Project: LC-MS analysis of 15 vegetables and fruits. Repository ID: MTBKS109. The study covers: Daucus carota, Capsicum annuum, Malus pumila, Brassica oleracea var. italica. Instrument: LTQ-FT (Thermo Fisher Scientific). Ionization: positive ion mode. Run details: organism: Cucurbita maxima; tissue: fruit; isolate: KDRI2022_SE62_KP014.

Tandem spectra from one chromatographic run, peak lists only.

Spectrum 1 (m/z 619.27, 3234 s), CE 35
285.21 | 0.013; 289.08 | 0.014; 300.26 | 0.032; 303.23 | 0.065; 305.16 | 0.013; 315.08 | 0.295; 317.00 | 0.168; 327.00 | 0.045; 345.20 | 0.053; 371.23 | 0.023; 439.99 | 0.022; 442.85 | 0.028; 464.05 | 0.014; 466.23 | 0.024; 468.08 | 1.000; 468.68 | 0.013; 470.20 | 0.824; 483.24 | 0.010; 494.23 | 0.295; 496.21 | 0.516; 516.12 | 0.010; 528.26 | 0.023; 528.99 | 0.013; 532.71 | 0.019; 568.29 | 0.019; 575.71 | 0.012; 591.90 | 0.026; 599.39 | 0.013; 601.23 | 0.416; 602.31 | 0.034

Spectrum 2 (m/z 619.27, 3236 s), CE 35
191.97 | 0.014; 273.24 | 0.017; 285.02 | 0.013; 287.07 | 0.017; 300.00 | 0.017; 300.95 | 0.010; 303.10 | 0.051; 305.04 | 0.018; 315.18 | 0.323; 317.07 | 0.170; 327.43 | 0.014; 345.25 | 0.125; 353.36 | 0.012; 371.13 | 0.033; 454.14 | 0.014; 465.86 | 0.017; 468.19 | 1.000; 470.17 | 0.999; 476.40 | 0.014; 477.26 | 0.012; 478.18 | 0.012; 494.15 | 0.359; 496.12 | 0.591; 575.37 | 0.024; 585.66 | 0.011; 601.30 | 0.348; 602.26 | 0.027; 610.02 | 0.031

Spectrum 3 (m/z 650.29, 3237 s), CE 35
449.31 | 0.012; 575.10 | 0.012; 600.24 | 0.181; 618.21 | 0.145; 632.15 | 1.000

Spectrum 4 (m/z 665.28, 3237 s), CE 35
214.13 | 0.029; 255.08 | 0.054; 259.10 | 0.109; 273.39 | 0.050; 285.26 | 0.071; 296.97 | 0.058; 301.15 | 0.764; 319.07 | 0.793; 328.73 | 0.056; 337.14 | 0.964; 347.10 | 0.039; 413.05 | 0.022; 420.36 | 0.025; 442.89 | 0.030; 456.96 | 0.042; 461.97 | 0.026; 482.16 | 0.067; 496.06 | 0.071; 512.29 | 0.032; 557.09 | 0.071; 566.91 | 0.049; 572.95 | 0.024; 592.49 | 0.030; 593.26 | 0.021; 605.64 | 0.040; 612.45 | 0.041; 614.35 | 0.060; 615.27 | 0.259; 618.92 | 0.045; 629.24 | 1.000; 633.18 | 0.420; 645.38 | 0.066; 646.58 | 0.124; 647.22 | 0.941; 648.51 | 0.083; 651.56 | 0.061

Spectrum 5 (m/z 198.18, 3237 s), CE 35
66.88 | 0.139; 68.87 | 0.567; 71.08 | 0.147; 71.81 | 0.147; 78.94 | 0.232; 80.92 | 0.501; 82.94 | 0.868; 83.88 | 0.082; 84.92 | 0.066; 85.94 | 0.140; 92.96 | 0.435; 94.92 | 0.588; 95.86 | 0.070; 96.92 | 1.000; 98.92 | 0.067; 99.92 | 0.415; 106.92 | 0.648; 108.94 | 0.154; 109.99 | 0.092; 110.94 | 0.370; 114.04 | 0.294; 120.98 | 0.654; 122.91 | 0.073; 123.98 | 0.090; 124.90 | 0.101; 128.04 | 0.342; 134.98 | 0.175; 137.41 | 0.077; 138.96 | 0.073; 142.04 | 0.125; 152.05 | 0.069; 156.17 | 0.138; 163.15 | 0.121; 170.01 | 0.072; 180.09 | 0.369; 180.98 | 0.102

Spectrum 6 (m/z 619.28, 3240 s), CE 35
209.98 | 0.010; 269.98 | 0.014; 285.05 | 0.011; 300.26 | 0.018; 303.12 | 0.036; 315.26 | 0.242; 317.17 | 0.092; 319.15 | 0.016; 345.14 | 0.116; 371.05 | 0.025; 417.57 | 0.011; 450.13 | 0.014; 468.09 | 1.000; 470.13 | 0.909; 494.16 | 0.362; 496.15 | 0.513; 587.11 | 0.014; 592.37 | 0.013; 601.17 | 0.208; 602.28 | 0.016

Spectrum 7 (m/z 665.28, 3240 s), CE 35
211.88 | 0.020; 213.96 | 0.029; 255.22 | 0.033; 259.15 | 0.059; 297.04 | 0.013; 301.14 | 0.586; 312.47 | 0.015; 319.19 | 0.508; 329.28 | 0.027; 337.10 | 0.975; 341.28 | 0.018; 347.19 | 0.025; 353.17 | 0.019; 399.09 | 0.020; 403.14 | 0.028; 414.85 | 0.020; 484.14 | 0.031; 485.16 | 0.054; 518.05 | 0.012; 542.42 | 0.075; 566.88 | 0.010; 574.85 | 0.023; 575.90 | 0.031; 589.30 | 0.042; 602.20 | 0.015; 603.26 | 0.038; 605.30 | 0.080; 615.02 | 0.121; 618.03 | 0.031; 621.25 | 0.012; 629.17 | 1.000; 633.10 | 0.249; 636.21 | 0.017; 646.98 | 0.508; 647.65 | 0.221

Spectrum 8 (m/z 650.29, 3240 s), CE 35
600.09 | 0.244; 614.56 | 0.010; 618.16 | 0.138; 631.55 | 0.046; 632.21 | 1.000

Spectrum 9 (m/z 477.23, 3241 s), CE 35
141.07 | 0.040; 151.16 | 0.088; 169.07 | 0.144; 175.15 | 0.048; 185.07 | 0.060; 200.97 | 0.125; 205.40 | 0.034; 211.02 | 0.226; 229.12 | 1.000; 233.94 | 0.096; 279.30 | 0.047; 287.29 | 0.031; 298.22 | 0.072; 313.11 | 0.063; 315.05 | 0.049; 321.06 | 0.046; 324.09 | 0.370; 361.28 | 0.096; 386.92 | 0.064; 388.71 | 0.026; 395.88 | 0.137; 397.26 | 0.039; 413.29 | 0.032; 416.29 | 0.076; 417.27 | 0.081; 431.06 | 0.131; 432.08 | 0.043; 437.12 | 0.071; 439.05 | 0.029; 440.92 | 0.102; 446.12 | 0.044; 448.16 | 0.049; 449.02 | 0.038; 459.16 | 0.543; 460.22 | 0.107; 476.93 | 0.028

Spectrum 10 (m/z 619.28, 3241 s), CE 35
241.92 | 0.055; 285.14 | 0.023; 289.26 | 0.015; 297.11 | 0.018; 299.20 | 0.015; 302.16 | 0.019; 303.07 | 0.042; 315.20 | 0.111; 316.15 | 0.106; 317.24 | 0.072; 318.23 | 0.103; 346.37 | 0.025; 388.45 | 0.016; 403.06 | 0.024; 448.25 | 0.020; 451.27 | 0.025; 453.06 | 0.025; 454.28 | 0.034; 468.04 | 0.271; 469.16 | 0.764; 470.16 | 0.226; 471.18 | 1.000; 477.32 | 0.094; 481.25 | 0.026; 494.23 | 0.126; 495.22 | 0.325; 496.23 | 0.202; 497.13 | 0.410; 517.63 | 0.025; 534.25 | 0.035; 538.43 | 0.028; 574.19 | 0.027; 584.02 | 0.037; 601.24 | 0.062; 602.24 | 0.365; 603.41 | 0.045

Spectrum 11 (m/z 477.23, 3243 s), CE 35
146.96 | 0.093; 158.04 | 0.055; 167.20 | 0.042; 170.13 | 0.040; 174.94 | 0.031; 195.02 | 0.041; 201.31 | 0.024; 201.95 | 0.027; 205.03 | 0.047; 209.36 | 0.092; 211.19 | 0.531; 223.16 | 0.073; 229.14 | 1.000; 253.12 | 0.033; 257.08 | 0.025; 300.83 | 0.034; 324.25 | 0.310; 325.02 | 0.083; 327.27 | 0.038; 353.58 | 0.072; 367.24 | 0.095; 372.90 | 0.086; 385.17 | 0.025; 399.04 | 0.043; 413.04 | 0.153; 422.29 | 0.036; 430.90 | 0.036; 432.01 | 0.049; 436.01 | 0.044; 438.97 | 0.073; 441.11 | 0.165; 441.76 | 0.049; 451.02 | 0.040; 456.41 | 0.035; 459.30 | 0.783; 468.60 | 0.099

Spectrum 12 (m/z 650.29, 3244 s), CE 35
407.45 | 0.011; 590.22 | 0.016; 600.13 | 0.204; 614.03 | 0.015; 618.10 | 0.127; 632.06 | 1.000
